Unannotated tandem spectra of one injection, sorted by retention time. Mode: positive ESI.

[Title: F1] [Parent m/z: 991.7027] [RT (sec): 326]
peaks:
518.321=3%
498.346=2%
497.343=11%
496.340=46%
478.328=2%
185.076=6%
184.073=100%

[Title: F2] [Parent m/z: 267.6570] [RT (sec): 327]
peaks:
240.099=21%
216.979=26%
213.979=6%
198.967=14%
190.962=67%
184.072=100%
181.028=10%
180.962=4%
172.953=20%
166.062=5%
165.011=11%
154.943=11%
149.011=7%
136.930=17%
135.919=10%
131.003=7%
124.998=36%
104.107=19%
98.982=4%

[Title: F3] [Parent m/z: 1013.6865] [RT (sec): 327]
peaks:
521.338=3%
520.339=19%
519.327=21%
518.321=100%
497.346=3%
496.341=11%
460.255=9%
459.249=41%
313.278=6%
240.099=2%
198.087=3%
184.073=39%
146.980=10%
104.106=11%

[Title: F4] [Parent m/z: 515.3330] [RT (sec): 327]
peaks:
515.329=2%
478.324=3%
460.244=4%
459.246=37%
449.200=3%
364.022=3%
335.247=2%
334.958=3%
322.960=4%
314.277=8%
313.274=100%
257.252=3%
240.101=16%
239.238=5%
216.978=3%
184.072=11%
181.025=4%
146.981=74%
124.997=3%
104.105=9%
95.085=3%
86.096=5%

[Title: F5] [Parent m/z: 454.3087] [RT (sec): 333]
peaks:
314.277=19%
313.274=100%
283.286=4%
282.279=17%
257.248=2%
239.239=3%
155.010=5%

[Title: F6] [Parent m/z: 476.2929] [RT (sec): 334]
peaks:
467.207=5%
449.195=5%
435.243=5%
434.243=22%
433.231=100%
415.221=22%
353.262=9%
314.280=18%
313.273=56%
308.948=6%
239.233=5%
205.129=5%
203.144=6%
195.005=34%
190.964=5%
179.069=5%
176.994=7%
165.091=54%
164.079=4%
145.997=6%
137.095=5%
120.963=7%

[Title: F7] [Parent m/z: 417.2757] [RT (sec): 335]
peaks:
399.327=34%
357.247=55%
349.231=71%
316.237=41%
315.238=100%
279.122=32%
271.977=31%
255.213=41%
215.963=69%
213.944=58%
175.156=48%
168.935=66%
161.132=38%
152.971=38%
151.008=51%
149.005=42%
143.993=32%
140.982=39%
135.113=36%
133.098=31%
113.059=34%
93.067=36%

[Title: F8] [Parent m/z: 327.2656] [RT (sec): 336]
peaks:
249.223=6%
149.131=5%
147.117=6%
135.118=10%
135.043=9%
133.101=17%
123.111=6%
121.101=23%
119.083=18%
110.104=6%
109.099=26%
108.086=8%
107.083=55%
106.074=7%
105.068=31%
97.064=11%
96.087=22%
95.085=100%
93.069=41%
91.053=44%
81.069=18%
79.054=17%

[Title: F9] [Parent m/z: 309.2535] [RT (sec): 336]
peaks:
173.133=4%
149.130=4%
147.116=9%
135.114=12%
133.099=8%
123.113=10%
122.103=7%
121.101=12%
119.085=16%
109.100=29%
107.085=41%
105.068=32%
97.066=4%
96.089=8%
95.085=100%
94.076=5%
93.070=66%
92.057=6%
91.053=58%
81.068=23%
79.051=6%
77.038=6%

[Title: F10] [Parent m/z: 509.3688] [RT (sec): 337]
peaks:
425.221=43%
366.207=19%
365.202=52%
347.192=28%
346.228=29%
325.170=69%
323.194=33%
307.159=100%
305.176=24%
283.154=16%
265.144=21%
201.114=15%
192.108=37%
184.075=37%
183.104=12%
158.995=18%
153.011=13%
134.994=29%
116.982=20%
109.100=13%
98.974=57%
95.084=24%

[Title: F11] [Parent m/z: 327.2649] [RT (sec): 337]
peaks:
285.173=17%
267.163=19%
249.223=7%
153.009=9%
147.114=7%
135.116=21%
133.101=9%
131.089=6%
121.100=25%
119.085=10%
110.107=13%
109.100=53%
108.088=7%
107.083=61%
105.069=35%
98.975=16%
95.084=100%
93.069=73%
91.055=30%
81.070=23%
79.055=10%
77.036=7%

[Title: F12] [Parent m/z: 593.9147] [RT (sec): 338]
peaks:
534.275=7%
512.242=5%
511.252=6%
478.332=7%
430.771=6%
331.224=5%
326.007=5%
317.740=5%
310.247=12%
309.240=100%
307.155=7%
300.998=15%
278.119=6%
266.966=5%
240.095=8%
226.931=5%
104.109=7%

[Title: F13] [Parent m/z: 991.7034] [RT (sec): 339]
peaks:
498.345=4%
497.343=28%
496.340=100%
478.329=6%
184.073=23%
104.106=10%

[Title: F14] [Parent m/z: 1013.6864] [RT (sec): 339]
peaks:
1011.144=3%
520.328=5%
519.325=25%
518.321=100%
515.316=3%
510.353=4%
496.339=4%
460.251=8%
459.248=35%
105.109=2%
104.106=30%

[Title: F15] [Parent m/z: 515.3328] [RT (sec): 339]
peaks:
479.335=3%
478.330=12%
478.263=3%
460.251=6%
459.248=100%
449.200=2%
415.221=3%
334.961=2%
314.277=3%
313.274=30%
240.100=3%
216.979=5%
198.969=2%
184.073=5%
146.981=18%
104.106=41%
86.096=2%

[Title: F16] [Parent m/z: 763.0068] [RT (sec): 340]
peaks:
658.276=3%
555.182=3%
534.288=4%
519.327=4%
518.320=23%
515.816=5%
515.315=9%
510.354=4%
497.350=3%
496.338=6%
479.332=5%
478.330=21%
478.266=3%
460.251=4%
459.248=25%
449.201=3%
314.283=3%
313.273=9%
240.098=5%
184.072=15%
105.111=4%
104.106=100%

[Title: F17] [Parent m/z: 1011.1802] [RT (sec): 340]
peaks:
926.515=2%
762.979=2%
519.324=19%
518.321=100%
515.816=2%
515.313=4%
510.354=5%
496.341=4%
460.251=6%
459.248=41%
104.106=40%

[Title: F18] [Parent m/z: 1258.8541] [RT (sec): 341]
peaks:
1014.653=11%
1013.653=28%
1012.155=5%
1011.655=13%
1011.152=27%
1010.645=22%
926.516=7%
763.978=5%
763.481=9%
762.977=12%
599.441=5%
519.324=21%
518.321=78%
515.811=6%
515.315=9%
511.362=6%
510.356=21%
496.337=19%
460.251=6%
459.247=20%
184.073=4%
104.106=100%

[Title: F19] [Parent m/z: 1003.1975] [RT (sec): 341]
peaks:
992.670=4%
991.664=7%
520.326=4%
519.324=23%
518.321=81%
510.354=5%
498.349=5%
497.343=25%
496.338=100%
496.268=4%
479.336=3%
478.331=9%
460.255=4%
459.248=27%
258.107=2%
185.079=2%
184.073=33%
104.106=38%

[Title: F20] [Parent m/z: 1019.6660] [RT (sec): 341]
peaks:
992.677=3%
991.661=3%
673.243=4%
653.363=6%
552.261=4%
550.261=6%
521.338=3%
520.329=9%
519.325=13%
518.321=11%
498.344=6%
497.342=30%
496.340=100%
479.345=3%
478.329=11%
460.250=6%
459.248=6%
378.985=4%
282.021=3%
185.076=3%
184.073=39%
104.106=47%

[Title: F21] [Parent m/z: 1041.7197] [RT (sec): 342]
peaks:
568.332=4%
548.364=5%
547.360=30%
547.303=2%
546.355=90%
528.341=5%
519.329=5%
518.324=18%
509.258=2%
498.346=3%
497.342=28%
496.339=100%
478.328=8%
459.240=7%
258.107=2%
185.077=3%
184.073=66%
104.106=36%

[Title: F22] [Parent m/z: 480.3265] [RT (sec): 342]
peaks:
341.291=5%
340.290=22%
339.291=100%
309.301=5%
308.296=5%
265.252=5%
187.111=3%
184.072=3%
177.170=3%
167.145=4%
167.098=3%
165.091=17%
163.019=3%
149.136=4%
135.117=6%
129.109=3%
125.095=3%
121.105=4%
109.098=6%
97.101=3%
95.083=3%
93.072=3%

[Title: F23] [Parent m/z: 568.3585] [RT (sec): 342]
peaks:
511.264=4%
510.269=27%
509.264=100%
509.187=4%
465.220=4%
363.292=12%
184.073=43%
146.981=18%
142.937=3%
124.998=3%
107.086=2%
104.106=30%
86.093=3%

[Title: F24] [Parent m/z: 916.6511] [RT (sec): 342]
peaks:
568.340=3%
544.289=2%
521.331=3%
520.335=6%
519.325=30%
518.321=100%
518.262=8%
497.343=4%
496.337=10%
478.315=4%
460.257=10%
459.248=66%
459.192=4%
437.193=2%
313.280=7%
184.072=7%
146.982=2%
105.111=8%
104.107=38%
86.098=2%
86.076=2%

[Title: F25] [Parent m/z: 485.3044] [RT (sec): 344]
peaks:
315.281=2%
314.277=21%
313.272=100%
239.234=4%
184.071=2%
173.021=9%
155.010=17%
137.133=2%
98.982=6%

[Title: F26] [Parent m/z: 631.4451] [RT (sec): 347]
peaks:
472.202=3%
376.219=2%
367.154=2%
358.211=2%
355.208=5%
354.201=20%
353.200=83%
353.129=3%
337.231=4%
336.191=19%
335.190=100%
333.134=2%
318.187=3%
317.177=20%

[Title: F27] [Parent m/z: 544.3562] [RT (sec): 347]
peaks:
528.343=4%
486.265=4%
485.265=18%
340.292=6%
339.289=33%
240.100=3%
185.078=3%
184.073=100%
181.028=2%
146.982=39%
124.999=4%
104.106=12%
86.094=3%

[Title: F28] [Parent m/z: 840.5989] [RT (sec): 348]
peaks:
546.348=8%
545.342=30%
545.262=3%
544.337=100%
544.231=2%
487.268=5%
486.267=24%
485.265=85%
361.269=3%
340.292=6%
339.288=19%
146.981=42%
104.107=2%
86.096=3%

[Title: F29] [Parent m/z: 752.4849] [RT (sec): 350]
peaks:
455.317=4%
428.374=5%
427.357=10%
426.349=4%
353.200=3%
341.204=3%
335.180=3%
310.094=3%
309.093=17%
308.092=100%
290.048=3%
245.061=4%
233.060=17%
181.044=3%
180.051=8%
179.049=51%
177.094=3%
170.025=3%
165.091=24%
162.021=19%
135.078=3%
104.104=3%

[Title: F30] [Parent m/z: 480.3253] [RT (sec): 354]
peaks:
341.295=4%
340.293=22%
339.289=100%
309.299=5%
308.293=18%
265.252=5%
247.241=3%
216.061=2%
173.016=3%
165.090=7%
155.010=5%
149.132=3%
135.115=3%
121.102=5%
109.098=3%
107.085=2%

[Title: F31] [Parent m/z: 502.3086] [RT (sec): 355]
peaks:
500.338=5%
499.375=5%
494.228=4%
475.210=8%
460.248=25%
459.247=100%
442.244=4%
441.231=17%
380.284=3%
379.280=4%
356.294=4%
340.289=10%
339.289=53%
338.274=4%
337.275=10%
228.974=4%
195.003=20%
184.077=4%
164.006=4%
153.114=3%
146.995=5%
145.996=5%

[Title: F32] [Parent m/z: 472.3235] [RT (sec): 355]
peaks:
454.293=4%
372.251=3%
220.057=2%
197.063=8%
196.060=100%
179.054=3%
178.050=48%
173.135=3%
160.034=8%
158.993=2%
153.044=3%
134.058=8%
104.049=2%
93.068=3%

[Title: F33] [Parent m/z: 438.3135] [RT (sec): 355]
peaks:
420.291=2%
364.254=2%
285.306=3%
284.298=12%
267.289=13%
266.284=100%
189.159=2%
155.009=4%
84.079=2%

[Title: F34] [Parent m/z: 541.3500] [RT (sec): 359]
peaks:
505.346=4%
504.343=10%
504.289=2%
501.226=2%
486.268=5%
485.263=100%
476.219=2%
475.215=7%
379.310=4%
340.289=2%
339.290=22%
339.220=5%
334.965=3%
322.969=2%
184.074=10%
146.981=22%
144.079=8%
105.111=3%
104.106=38%
86.095=3%

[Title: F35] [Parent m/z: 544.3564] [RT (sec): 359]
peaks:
504.346=3%
487.271=3%
486.267=28%
485.264=100%
475.209=2%
441.236=2%
340.292=5%
339.290=20%
184.073=13%
146.982=22%
105.109=3%
104.106=38%
86.096=3%

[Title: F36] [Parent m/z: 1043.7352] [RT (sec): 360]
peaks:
524.360=4%
523.358=26%
522.355=100%
504.344=5%
184.073=21%
104.106=10%

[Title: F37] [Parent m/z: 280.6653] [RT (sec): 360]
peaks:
246.988=4%
240.103=5%
228.979=22%
216.978=58%
198.968=17%
192.960=6%
190.963=50%
185.075=7%
184.073=100%
180.957=11%
172.952=20%
167.021=5%
162.948=10%
154.941=9%
149.013=14%
136.931=13%
131.001=9%
124.998=18%
118.920=8%
112.989=12%
104.106=32%
86.094=6%

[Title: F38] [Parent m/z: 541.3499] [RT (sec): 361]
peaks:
505.352=3%
504.345=11%
504.278=2%
486.267=6%
485.264=100%
476.220=2%
475.214=8%
441.239=3%
339.288=21%
339.219=5%
240.099=4%
216.980=6%
184.074=10%
146.981=18%
144.081=3%
105.109=2%
104.106=42%
86.095=3%

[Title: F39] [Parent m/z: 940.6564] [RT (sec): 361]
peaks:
546.341=5%
545.340=29%
544.337=100%
522.355=2%
487.272=2%
486.266=14%
485.265=62%
104.106=25%

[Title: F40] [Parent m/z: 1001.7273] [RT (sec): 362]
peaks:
978.566=3%
545.336=7%
544.334=26%
523.356=29%
522.355=100%
522.237=4%
504.377=3%
485.269=11%
482.352=19%
481.350=19%
480.344=59%
443.174=3%
297.104=3%
184.072=34%
105.110=4%
104.105=31%
86.095=4%

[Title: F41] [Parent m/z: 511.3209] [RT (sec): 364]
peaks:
340.293=12%
339.290=59%
265.252=3%
247.244=2%
229.047=2%
185.076=5%
184.073=100%
173.019=3%
155.010=11%
135.117=3%
125.000=2%
104.106=3%
98.982=5%
86.095=3%

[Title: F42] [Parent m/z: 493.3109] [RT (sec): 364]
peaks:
368.177=4%
340.296=9%
339.288=16%
339.250=7%
339.214=5%
313.282=6%
275.202=4%
265.245=5%
258.106=8%
202.054=11%
184.074=100%
176.993=9%
165.094=4%
156.048=4%
155.013=24%
149.095=4%
135.113=4%
124.986=4%
116.070=8%
109.101=6%
104.107=26%
86.096=5%

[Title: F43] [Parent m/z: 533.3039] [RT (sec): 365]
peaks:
531.368=7%
514.435=12%
475.210=10%
474.266=10%
473.273=11%
441.236=8%
412.329=6%
356.298=16%
340.293=9%
339.291=42%
328.155=6%
269.045=17%
219.016=6%
197.166=7%
195.003=100%
184.073=10%
176.993=33%
165.969=6%
149.132=9%
140.070=13%
121.098=6%
104.107=9%

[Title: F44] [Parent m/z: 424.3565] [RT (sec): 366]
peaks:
333.173=5%
263.241=20%
253.133=5%
245.231=9%
184.073=6%
175.147=7%
165.107=5%
162.115=6%
161.132=13%
149.130=7%
147.114=6%
144.101=39%
137.092=6%
133.104=10%
123.117=9%
121.099=14%
111.080=8%
109.101=7%
107.083=16%
95.085=7%
86.031=10%
85.028=100%

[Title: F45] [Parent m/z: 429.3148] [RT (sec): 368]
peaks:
412.292=38%
411.288=100%
394.281=18%
393.279=51%
315.232=30%
297.221=22%
295.206=20%
285.185=29%
279.209=17%
267.175=41%
229.158=46%
187.149=17%
185.132=26%
181.122=20%
173.098=24%
165.126=23%
163.111=18%
159.116=19%
145.101=20%
121.064=19%
111.080=19%
107.084=21%

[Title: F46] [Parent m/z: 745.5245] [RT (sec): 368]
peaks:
649.435=5%
622.012=5%
419.274=7%
321.241=14%
318.214=27%
317.208=100%

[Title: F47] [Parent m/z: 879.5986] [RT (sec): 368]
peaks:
622.026=6%
492.306=6%
471.290=5%
470.294=20%
469.292=84%
469.234=5%
453.296=13%
452.286=33%
451.280=100%
437.194=17%
315.232=8%
136.928=5%

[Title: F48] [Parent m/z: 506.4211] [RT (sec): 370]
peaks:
504.362=5%
503.355=13%
492.365=5%
434.689=5%
433.273=5%
415.198=5%
327.289=7%
279.111=5%
258.107=6%
240.092=6%
184.072=100%
172.947=6%
136.933=4%
133.098=6%
132.100=16%
130.085=5%
124.998=4%
105.077=5%
104.106=88%

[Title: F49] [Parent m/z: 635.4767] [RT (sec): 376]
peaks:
568.291=7%
378.231=6%
377.226=8%
374.209=6%
373.226=9%
370.190=6%
369.194=6%
357.232=7%
356.217=15%
355.215=100%
355.158=8%
353.178=9%
351.192=6%
344.254=7%
339.193=15%
338.215=6%
337.212=33%
333.184=7%
321.239=9%
317.214=8%
120.078=8%
105.069=6%

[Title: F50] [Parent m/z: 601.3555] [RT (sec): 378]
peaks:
429.326=3%
343.308=6%
342.309=24%
342.276=5%
341.306=100%
341.252=2%
335.074=2%
267.277=3%
261.035=5%
173.021=3%
155.010=15%
123.047=2%
109.097=3%
103.078=2%
98.983=6%
95.084=6%

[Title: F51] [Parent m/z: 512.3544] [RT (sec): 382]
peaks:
494.327=56%
341.285=25%
323.275=37%
250.111=16%
236.091=46%
231.172=16%
191.138=16%
189.162=18%
184.074=100%
177.161=16%
177.130=28%
175.145=17%
163.112=16%
161.133=17%
154.051=32%
149.130=19%
147.116=24%
136.040=25%
135.116=33%
133.100=19%
121.098=16%
104.106=28%

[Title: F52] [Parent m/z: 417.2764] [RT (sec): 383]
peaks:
400.324=15%
387.341=12%
370.312=100%
358.239=11%
357.242=62%
356.321=11%
341.268=11%
340.236=15%
339.230=64%
316.233=28%
315.228=93%
302.280=13%
215.173=12%
178.089=10%
177.089=28%
174.997=11%
163.074=18%
137.060=27%
135.112=11%
134.096=10%
130.996=11%
121.102=11%

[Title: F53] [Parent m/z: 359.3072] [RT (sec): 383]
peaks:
323.275=25%
263.199=16%
203.178=15%
195.137=24%
189.162=18%
177.163=25%
177.124=28%
175.146=23%
173.131=18%
163.147=33%
161.129=16%
149.131=85%
149.099=16%
147.116=29%
135.116=100%
133.101=28%
123.117=17%
121.099=66%
119.086=22%
109.100=71%
107.085=46%
95.085=45%

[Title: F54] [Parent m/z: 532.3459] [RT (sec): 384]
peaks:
451.276=3%
433.253=3%
415.248=3%
373.260=23%
373.194=3%
372.254=100%
355.244=7%
354.242=27%
326.249=5%
261.135=3%
260.134=8%
258.152=3%
256.164=3%
243.122=5%
242.117=10%
219.210=3%
174.056=3%
166.054=5%
154.046=3%
148.039=3%
133.099=3%
128.107=3%

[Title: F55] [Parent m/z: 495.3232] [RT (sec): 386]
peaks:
454.376=11%
378.725=5%
355.215=6%
337.214=6%
313.280=12%
229.044=7%
184.071=100%
156.016=6%
155.011=82%
124.995=6%
104.105=12%
98.983=36%
86.090=4%

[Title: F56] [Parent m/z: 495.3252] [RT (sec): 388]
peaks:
229.047=6%
184.074=36%
173.023=10%
156.011=5%
155.010=100%
133.085=3%
124.999=4%
121.100=3%
104.107=2%
98.983=39%
86.095=2%

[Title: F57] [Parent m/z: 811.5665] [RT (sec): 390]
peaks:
811.557=13%
477.221=6%
419.266=7%
418.264=15%
417.262=100%
253.110=6%
121.062=5%

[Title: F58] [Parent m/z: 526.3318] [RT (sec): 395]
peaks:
507.296=2%
354.300=13%
343.308=2%
342.306=22%
341.305=100%
267.269=3%
184.074=8%
173.020=8%
155.010=16%
98.983=6%
88.035=2%

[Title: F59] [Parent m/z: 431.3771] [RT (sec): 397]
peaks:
415.344=18%
414.336=66%
388.378=11%
387.374=16%
371.351=33%
370.348=100%
368.332=33%
362.173=14%
361.166=20%
304.300=20%
302.285=25%
274.227=13%
273.222=44%
255.211=25%
231.087=12%
192.101=24%
175.147=11%
161.133=38%
149.093=11%
148.112=41%
136.112=25%
134.098=19%

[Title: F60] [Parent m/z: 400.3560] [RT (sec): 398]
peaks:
359.296=57%
341.277=34%
323.274=42%
249.186=25%
229.194=34%
213.164=36%
203.181=32%
189.164=46%
175.148=26%
163.148=49%
161.132=40%
149.131=100%
147.117=27%
144.100=29%
135.116=100%
133.100=29%
123.116=34%
121.102=43%
109.100=31%
107.084=62%
95.084=38%
85.026=60%

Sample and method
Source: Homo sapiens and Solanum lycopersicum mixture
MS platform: maXis
Run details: serum percent: 75; material: mixture of human serum (NIST SRM 1950), human fecal extracts and tomato seedling extract; extract: 70/30 methanol/water, SPE Oasis HLB
Study: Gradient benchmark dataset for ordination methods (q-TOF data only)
